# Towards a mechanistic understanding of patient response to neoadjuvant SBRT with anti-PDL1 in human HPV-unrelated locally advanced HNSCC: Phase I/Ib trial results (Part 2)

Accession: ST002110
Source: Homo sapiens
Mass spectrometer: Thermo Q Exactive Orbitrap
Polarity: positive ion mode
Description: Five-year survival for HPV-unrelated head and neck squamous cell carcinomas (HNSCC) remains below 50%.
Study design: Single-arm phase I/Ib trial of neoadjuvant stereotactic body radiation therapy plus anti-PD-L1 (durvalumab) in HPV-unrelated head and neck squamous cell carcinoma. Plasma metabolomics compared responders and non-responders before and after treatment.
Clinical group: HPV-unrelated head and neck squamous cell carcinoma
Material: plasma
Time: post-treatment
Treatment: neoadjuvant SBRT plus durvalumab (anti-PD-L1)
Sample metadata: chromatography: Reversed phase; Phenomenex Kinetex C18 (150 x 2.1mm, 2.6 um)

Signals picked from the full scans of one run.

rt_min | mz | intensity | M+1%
1.74 | 201.008 | 2.7e5 | -
1.74 | 181.134 | 2.4e5 | -
1.74 | 254.196 | 1.9e5 | -
1.74 | 301.139 | 1.7e5 | -
1.74 | 231.120 | 1.6e5 | -
1.74 | 89.060 | 1.5e5 | -
1.74 | 283.014 | 1.5e5 | -
1.74 | 152.995 | 1.5e5 | -
1.74 | 139.018 | 1.2e5 | -
1.74 | 98.014 | 1.2e5 | -
1.74 | 259.013 | 9.6e4 | -
1.74 | 143.981 | 9.2e4 | -
1.74 | 281.113 | 8.9e4 | -
1.74 | 287.160 | 7.0e4 | -
1.74 | 226.038 | 6.9e4 | -
1.74 | 160.984 | 6.8e4 | -
1.74 | 109.101 | 6.4e4 | -
1.74 | 113.060 | 5.5e4 | -
1.74 | 79.498 | 5.2e4 | -
1.74 | 97.065 | 4.7e4 | -
1.74 | 224.128 | 4.3e4 | -
1.74 | 100.076 | 4.1e5 | -
1.74 | 285.038 | 4.0e5 | -
1.74 | 169.047 | 3.5e5 | -
1.74 | 169.086 | 3.4e5 | -
1.74 | 123.080 | 3.1e5 | -
1.74 | 533.937 | 3.0e5 | -
1.74 | 151.075 | 2.7e5 | -
1.74 | 286.035 | 2.6e5 | -
1.74 | 246.006 | 2.2e5 | -
1.74 | 158.118 | 1.9e5 | -
1.74 | 112.520 | 1.3e5 | -
1.74 | 197.128 | 1.3e5 | -
1.74 | 287.008 | 1.2e5 | -
1.74 | 588.192 | 1.2e5 | -
1.74 | 138.995 | 1.1e5 | -
1.74 | 218.978 | 1.1e5 | -
1.74 | 283.037 | 1.1e5 | -
1.74 | 191.029 | 1.1e5 | -
1.74 | 198.017 | 9.3e4 | -
1.74 | 99.014 | 6.7e4 | -
1.74 | 124.956 | 5.3e4 | -
1.75 | 432.280 | 3.8e5 | -
1.75 | 112.021 | 2.4e5 | -
1.75 | 179.128 | 2.2e5 | -
1.75 | 215.983 | 2.0e5 | -
1.75 | 196.017 | 1.8e5 | -
1.75 | 192.105 | 1.8e5 | -
1.75 | 115.075 | 1.6e5 | -
1.75 | 134.060 | 1.5e5 | -
1.75 | 226.012 | 1.4e5 | -
1.75 | 217.107 | 1.4e5 | -
1.75 | 372.186 | 1.4e5 | -
1.75 | 199.096 | 1.4e5 | -
1.75 | 167.107 | 1.2e5 | -
1.75 | 217.979 | 1.1e5 | -
1.75 | 153.091 | 8.7e4 | -
1.75 | 91.505 | 8.5e4 | -
1.75 | 416.212 | 8.2e4 | -
1.75 | 143.107 | 8.2e4 | -
1.75 | 81.070 | 7.4e4 | -
1.75 | 200.012 | 5.5e4 | -
1.75 | 228.007 | 5.5e4 | -
1.75 | 769.301 | 4.3e5 | -
1.75 | 824.250 | 4.0e5 | -
1.75 | 824.465 | 3.5e5 | -
1.75 | 721.532 | 3.5e5 | -
1.75 | 779.908 | 3.1e5 | -
1.75 | 835.329 | 3.1e5 | -
1.75 | 763.565 | 2.9e5 | -
1.75 | 130.159 | 2.3e5 | -
1.75 | 731.287 | 2.3e5 | -
1.75 | 486.864 | 2.2e5 | -
1.75 | 887.886 | 2.1e5 | -
1.75 | 779.642 | 2.0e5 | -
1.75 | 190.050 | 9.8e4 | -
1.75 | 173.081 | 7.2e4 | -
1.76 | 721.344 | 4.2e5 | -
1.76 | 824.393 | 3.9e5 | -
1.76 | 721.407 | 3.8e5 | -
1.76 | 721.282 | 3.7e5 | -
1.76 | 769.567 | 3.0e5 | -
1.76 | 887.731 | 2.9e5 | -
1.76 | 779.705 | 2.5e5 | -
1.76 | 721.220 | 2.4e5 | -
1.76 | 291.033 | 2.2e5 | -
1.76 | 818.177 | 1.5e5 | -
1.76 | 213.112 | 7.2e4 | -
1.76 | 737.730 | 4.1e5 | -
1.76 | 663.958 | 3.9e5 | -
1.76 | 737.620 | 3.6e5 | -
1.76 | 737.510 | 3.5e5 | -
1.76 | 223.154 | 2.9e5 | -
1.76 | 829.821 | 2.9e5 | -
1.76 | 132.531 | 1.5e5 | -
1.76 | 688.155 | 1.1e5 | -
1.76 | 234.133 | 7.1e4 | -
1.77 | 340.259 | 3.8e5 | -
1.77 | 130.050 | 2.8e5 | -
1.77 | 267.180 | 2.6e5 | -
1.77 | 260.185 | 2.3e5 | -
1.78 | 780.964 | 4.1e5 | -
1.78 | 453.343 | 3.3e5 | -
1.78 | 287.100 | 3.2e5 | -
1.78 | 664.259 | 1.6e5 | -
1.78 | 759.854 | 4.3e5 | -
1.78 | 826.753 | 4.2e5 | -
1.78 | 936.789 | 3.7e5 | -
1.78 | 739.886 | 3.0e5 | -
1.78 | 372.259 | 2.2e5 | -
1.78 | 85.078 | 1.6e5 | -
1.79 | 467.121 | 3.5e5 | -
1.79 | 300.053 | 3.3e5 | -
1.79 | 300.029 | 2.9e5 | -
1.79 | 826.662 | 2.6e5 | -
1.79 | 211.115 | 2.2e5 | -
1.79 | 141.091 | 2.0e5 | -
1.79 | 780.857 | 1.9e5 | -
1.79 | 171.138 | 1.5e5 | -
1.79 | 972.161 | 1.4e5 | -
1.79 | 412.160 | 3.9e5 | -
1.79 | 304.048 | 2.9e5 | -
1.79 | 966.442 | 2.5e5 | -
1.79 | 502.100 | 2.2e5 | -
1.79 | 299.045 | 1.8e5 | -
1.80 | 171.080 | 3.1e5 | -
1.80 | 377.123 | 2.9e5 | -
1.80 | 225.088 | 4.1e5 | -
1.80 | 512.176 | 3.7e5 | -
1.80 | 410.144 | 3.5e5 | -
1.80 | 342.248 | 2.9e5 | -
1.80 | 430.170 | 2.5e5 | -
1.80 | 257.149 | 2.4e5 | -
1.80 | 416.191 | 2.3e5 | -
1.80 | 419.133 | 1.9e5 | -
1.80 | 242.982 | 1.4e5 | -
1.81 | 204.105 | 3.7e5 | -
1.81 | 386.274 | 3.2e5 | -
1.81 | 430.301 | 2.3e5 | -
1.81 | 100.510 | 1.4e5 | -
1.81 | 143.040 | 1.4e5 | -
1.81 | 111.117 | 1.2e5 | -
1.81 | 136.076 | 9.6e4 | -
1.81 | 98.984 | 9.6e4 | -
1.81 | 99.512 | 3.3e5 | -
1.81 | 277.068 | 2.8e5 | -
1.81 | 201.112 | 2.8e5 | -
1.81 | 474.326 | 1.8e5 | -
1.81 | 207.101 | 1.8e5 | -
1.81 | 88.076 | 1.6e5 | -
1.81 | 227.175 | 1.5e5 | -
1.81 | 115.088 | 1.4e5 | -
1.81 | 204.123 | 1.2e5 | -
1.81 | 518.353 | 1.0e5 | -
1.81 | 151.075 | 9.7e4 | -
1.81 | 93.037 | 9.1e4 | -
1.81 | 97.065 | 7.5e4 | -
1.82 | 240.180 | 2.4e5 | -
1.82 | 211.144 | 9.5e4 | -
1.82 | 171.099 | 8.8e4 | -
1.82 | 94.045 | 2.4e5 | -
1.82 | 116.962 | 1.3e5 | -
1.82 | 123.040 | 1.2e5 | -
1.82 | 472.217 | 1.2e5 | -
1.82 | 172.975 | 8.2e4 | -
1.82 | 299.148 | 7.8e4 | -
1.82 | 177.952 | 7.0e4 | -
1.82 | 116.070 | 6.5e4 | -
1.82 | 151.096 | 5.3e4 | -
1.83 | 132.531 | 4.3e5 | -
1.83 | 102.128 | 4.1e5 | -
1.83 | 186.221 | 4.1e5 | -
1.83 | 174.957 | 3.5e5 | -
1.83 | 186.981 | 3.3e5 | -
1.83 | 134.060 | 3.0e5 | -
1.83 | 198.017 | 2.8e5 | -
1.83 | 185.115 | 2.5e5 | -
1.83 | 115.964 | 2.5e5 | -
1.83 | 172.956 | 2.4e5 | -
1.83 | 110.522 | 2.1e5 | -
1.83 | 91.504 | 2.0e5 | -
1.83 | 175.954 | 2.0e5 | -
1.83 | 255.159 | 1.9e5 | -
1.83 | 100.076 | 1.8e5 | -
1.83 | 313.162 | 1.8e5 | -
1.83 | 109.022 | 1.7e5 | -
1.83 | 139.018 | 1.7e5 | -
1.83 | 300.216 | 1.6e5 | -
1.83 | 200.012 | 1.5e5 | -
1.83 | 140.996 | 1.5e5 | -
1.83 | 192.976 | 1.4e5 | -
1.83 | 218.978 | 1.2e5 | -
1.83 | 79.021 | 1.2e5 | -
1.83 | 132.035 | 1.1e5 | -
1.83 | 98.014 | 1.1e5 | -
1.83 | 217.086 | 1.1e5 | -
1.83 | 614.776 | 1.0e5 | -
1.83 | 208.015 | 1.0e5 | -
1.83 | 98.961 | 1.0e5 | -
1.83 | 150.996 | 9.9e4 | -
